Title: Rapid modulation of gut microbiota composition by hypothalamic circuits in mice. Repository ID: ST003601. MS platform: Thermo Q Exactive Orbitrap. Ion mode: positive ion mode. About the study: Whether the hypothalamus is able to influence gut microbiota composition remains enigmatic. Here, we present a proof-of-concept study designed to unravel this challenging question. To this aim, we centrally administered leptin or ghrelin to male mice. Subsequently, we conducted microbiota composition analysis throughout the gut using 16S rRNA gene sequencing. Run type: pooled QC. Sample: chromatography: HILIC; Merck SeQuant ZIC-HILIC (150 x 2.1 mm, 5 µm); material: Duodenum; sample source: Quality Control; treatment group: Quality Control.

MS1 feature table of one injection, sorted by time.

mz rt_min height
156.0422 10.79 4.0e5
129.1046 10.79 3.4e5
116.0756 10.79 1.7e5
233.0785 10.79 1.1e5
158.0680 10.79 1.1e5
140.0817 10.79 9.8e4
130.1227 10.79 9.7e4
122.0890 10.79 7.8e4
154.0721 10.79 4.9e4
208.8840 10.85 1.4e6
80.9868 10.85 6.1e5
106.9506 10.85 1.6e5
444.2449 10.85 5.7e4
206.1174 10.85 5.2e4
79.9705 10.90 4.7e5
79.9930 10.90 3.8e5
79.9937 10.90 2.0e5
189.0172 10.90 1.4e5
306.1657 10.90 1.2e5
169.0972 10.90 1.0e5
324.2894 10.90 8.5e4
208.1191 10.90 6.3e4
170.0812 10.90 5.8e4
128.0705 10.96 1.2e6
122.0964 10.96 8.0e5
310.1758 10.96 7.8e5
157.0971 10.96 7.0e5
180.0866 10.96 6.8e5
150.0761 10.96 6.4e5
152.0221 10.96 4.3e5
147.0784 10.96 3.7e5
103.0866 10.96 3.4e5
110.0601 10.96 2.9e5
96.0444 10.96 2.7e5
83.0493 10.96 2.6e5
112.0758 10.96 2.5e5
98.0600 10.96 2.0e5
136.0756 10.96 1.9e5
116.1070 10.96 1.8e5
114.0551 10.96 1.7e5
231.1701 10.96 1.6e5
175.1103 10.96 1.6e5
116.0749 10.96 1.4e5
152.0819 10.96 1.3e5
180.1018 10.96 1.2e5
106.0685 10.96 1.2e5
101.0598 10.96 1.1e5
103.0542 10.96 9.7e4
131.1204 10.96 9.2e4
83.0652 10.96 8.9e4
182.1175 10.96 8.3e4
152.0583 10.96 7.4e4
172.0967 10.96 7.1e4
75.0554 10.96 7.1e4
172.1331 10.96 6.9e4
83.0679 10.96 5.5e4
107.0492 10.96 5.3e4
151.0859 10.96 5.0e4
121.0647 11.01 9.5e5
148.0038 11.01 8.8e5
141.0659 11.01 8.1e5
177.1022 11.01 3.3e5
127.0866 11.01 2.6e5
160.0757 11.01 2.4e5
139.0866 11.01 1.9e5
80.0496 11.01 1.9e5
144.0809 11.01 1.7e5
161.1071 11.01 1.0e5
125.1075 11.01 8.8e4
97.0760 11.01 7.5e4
204.1230 11.01 7.2e4
145.9854 11.01 5.7e4
215.0695 11.06 3.4e5
198.0873 11.06 2.8e5
183.0844 11.06 1.3e5
209.0920 11.06 8.8e4
90.0512 11.12 8.5e5
215.1389 11.12 7.8e5
117.0658 11.12 7.3e5
189.1233 11.12 5.6e5
245.1858 11.12 5.5e5
188.1030 11.12 4.6e5
203.1391 11.12 4.0e5
83.0634 11.12 4.0e5
147.1127 11.12 3.2e5
520.5087 11.12 3.1e5
347.1921 11.12 3.1e5
333.1763 11.12 3.0e5
502.2617 11.12 2.8e5
219.1336 11.12 2.7e5
147.0762 11.12 2.5e5
314.1707 11.12 2.0e5
388.2187 11.12 2.0e5
758.5679 11.12 1.8e5
204.1342 11.12 1.8e5
502.4978 11.12 1.5e5
131.0897 11.12 1.5e5
157.1084 11.12 1.2e5
227.1387 11.12 7.6e4
171.1129 11.12 6.0e4
